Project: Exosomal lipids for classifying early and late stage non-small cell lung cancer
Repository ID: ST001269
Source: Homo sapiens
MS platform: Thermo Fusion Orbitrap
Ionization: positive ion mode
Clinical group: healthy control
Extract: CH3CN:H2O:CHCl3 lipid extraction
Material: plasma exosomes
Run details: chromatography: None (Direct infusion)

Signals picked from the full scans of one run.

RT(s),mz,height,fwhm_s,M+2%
52,512.504,4.7e4,59,-
74,656.458,5.2e4,65,-
79,605.357,3.8e4,32,-
84,1215.068,7.5e4,86,-
84,744.510,5.4e4,65,-
84,271.274,5.4e4,48,-
84,562.343,4.6e4,27,-
90,651.866,4.6e4,81,-
95,528.912,5.1e4,75,-
101,338.342,1.3e7,86,-
101,759.588,6.2e4,48,-
101,832.583,5.4e4,70,-
101,734.570,4.9e4,124,-
101,551.381,4.9e4,65,-
101,359.204,4.6e4,43,-
106,630.804,4.7e4,118,-
106,616.816,3.6e4,59,-
111,906.826,6.9e4,124,-
111,629.862,6.2e4,118,-
111,499.905,6.0e4,118,-
111,776.807,5.2e4,113,-
111,217.107,5.2e4,113,-
111,663.855,4.3e4,54,-
111,896.797,4.0e4,81,-
111,185.117,4.0e4,65,-
111,737.167,3.5e4,54,-
111,218.920,3.5e4,32,-
111,634.816,3.3e4,32,-
117,708.820,7.9e4,124,-
117,567.892,7.3e4,135,-
117,635.880,7.0e4,118,-
117,668.870,5.6e4,81,-
117,697.849,5.5e4,113,-
117,300.895,5.5e4,70,-
117,596.899,5.5e4,75,-
117,460.924,4.9e4,54,-
117,482.855,4.6e4,70,-
117,777.123,4.5e4,86,-
117,754.805,4.3e4,54,-
117,1217.076,3.7e4,54,-
117,227.955,3.4e4,48,-
122,204.093,3.4e4,32,-
127,257.247,4.8e4,43,-
127,879.818,4.8e4,75,-
127,855.741,4.8e4,81,-
127,384.223,4.5e4,65,-
133,583.879,5.9e4,113,-
133,494.829,4.8e4,86,-
133,336.927,3.2e4,48,-
138,573.161,6.8e4,135,-
138,356.909,6.4e4,135,-
138,220.935,5.7e4,75,-
138,431.917,5.7e4,102,-
138,852.713,3.9e4,81,-
144,561.875,5.1e4,65,-
154,600.882,5.2e4,102,-
160,447.904,5.1e4,108,-
160,814.688,4.1e4,38,-
165,338.342,1.4e7,38,-
165,810.601,7.9e5,70,-
165,879.741,4.0e5,65,-
165,369.384,1.6e5,54,-
165,411.431,1.2e5,59,-
165,217.084,1.0e5,81,-
165,271.319,6.8e4,48,-
165,737.546,5.9e4,75,-
165,687.443,5.8e4,145,-
165,759.221,5.7e4,92,-
165,271.274,5.0e4,43,-
165,334.310,5.0e4,113,-
165,636.556,4.8e4,48,-
165,229.272,3.9e4,43,-
165,359.204,3.8e4,32,-
171,244.263,9.4e5,151,-
171,877.805,7.7e5,75,-
171,786.601,6.9e5,38,-
171,848.770,4.8e5,38,-
171,709.136,7.6e4,54,-
171,676.864,7.4e4,129,-
171,167.070,6.9e4,70,-
171,669.180,6.2e4,118,-
171,465.218,5.5e4,135,-
171,845.742,5.5e4,59,-
171,901.726,5.4e4,145,-
171,670.641,5.2e4,65,-
171,515.891,4.4e4,108,-
171,339.339,4.4e4,97,-
171,301.211,4.1e4,48,-
171,177.091,4.1e4,32,-
171,404.915,3.9e4,70,-
176,272.295,3.5e5,59,-
176,472.902,8.3e4,129,-
176,612.432,6.6e4,48,-
176,332.316,6.6e4,59,-
176,225.148,6.3e4,59,-
176,609.389,5.9e4,43,-
176,927.820,5.9e4,97,-
176,862.786,5.8e4,43,-
176,256.300,5.5e4,92,-
176,665.272,5.3e4,54,-
176,662.448,4.8e4,65,-
176,203.107,4.6e4,86,-
176,551.632,4.4e4,38,-
176,698.791,3.9e4,48,-
181,648.380,1.5e5,48,-
181,227.164,5.6e4,140,-
181,673.581,5.6e4,135,-
181,433.331,4.2e4,48,-
187,195.102,1.7e6,59,-
187,560.328,3.1e5,54,-
187,583.470,1.5e5,43,-
187,736.543,1.3e5,59,-
187,565.362,1.1e5,54,-
187,272.258,9.7e4,54,-
187,282.279,8.9e4,108,-
187,744.510,7.4e4,48,-
187,564.447,7.0e4,38,-
187,612.496,6.9e4,54,-
187,692.407,6.9e4,145,-
187,569.454,6.6e4,38,-
187,656.458,6.6e4,48,-
187,227.128,6.5e4,59,-
187,518.317,6.1e4,145,-
187,309.206,6.1e4,43,-
187,459.280,5.2e4,32,-
192,193.122,2.3e6,38,11
192,235.169,1.5e6,59,-
192,388.254,1.4e6,43,-
192,432.280,1.4e6,43,-
192,221.154,1.2e6,38,-
192,476.307,1.1e6,48,-
192,344.228,8.7e5,43,-
192,520.333,7.2e5,48,-
192,300.202,4.1e5,54,-
192,255.159,3.8e5,38,-
192,179.107,3.5e5,38,-
192,516.302,2.9e5,43,-
192,225.112,2.8e5,38,-
192,239.149,2.5e5,59,-
192,472.275,2.4e5,43,-
192,604.354,2.4e5,48,-
192,283.190,2.3e5,38,-
192,239.128,2.3e5,43,-
192,217.159,2.3e5,38,-
192,331.224,2.2e5,43,-
192,223.133,2.2e5,38,-
192,271.154,1.9e5,38,-
192,428.249,1.6e5,43,-
192,241.143,1.6e5,38,-
192,303.193,1.3e5,43,-
192,265.180,1.3e5,32,-
192,251.164,1.2e5,43,-
192,692.480,1.2e5,43,-
192,269.175,1.2e5,38,-
192,415.254,1.1e5,43,-
192,237.148,1.0e5,43,-
192,473.399,1.0e5,43,-
192,694.496,1.0e5,54,-
192,281.211,9.4e4,38,-
192,295.190,8.3e4,43,-
192,275.162,7.9e4,54,-
192,700.484,7.4e4,48,-
192,233.154,7.4e4,43,-
192,564.499,7.3e4,48,-
192,197.117,7.1e4,27,-
192,386.238,7.0e4,54,-
192,257.138,7.0e4,48,-
192,430.265,6.9e4,54,-
192,618.830,6.7e4,145,-
192,652.500,6.6e4,32,-
192,311.222,6.4e4,43,-
192,247.169,6.2e4,22,-
192,223.096,6.2e4,43,-
192,256.263,5.9e4,59,-
192,295.227,4.3e4,38,-
209,203.085,1.3e5,18,-
209,178.078,5.8e2,47,-
215,202.078,5.5e5,23,-
215,216.081,7.6e2,47,-
215,190.073,5.8e2,47,-
215,201.643,2.9e2,47,-
220,202.079,2.5e3,53,-
220,200.062,1.4e3,41,-
220,201.077,2.7e2,41,-
220,191.086,2.4e2,29,-
226,202.078,5.5e5,29,-
226,215.073,1.8e3,53,-
226,214.065,9.2e2,47,-
226,190.065,7.9e2,47,-
226,219.080,5.7e2,47,-
226,203.088,5.5e2,47,-
226,218.073,5.4e2,47,-
226,777.622,2.7e2,29,-
232,201.070,2.0e3,41,-
232,205.097,1.2e3,47,-
232,1215.052,1.2e3,18,-
238,204.084,8.2e3,47,-
238,189.070,3.6e3,53,-
238,205.101,2.5e3,53,-
238,1214.968,1.1e3,35,-
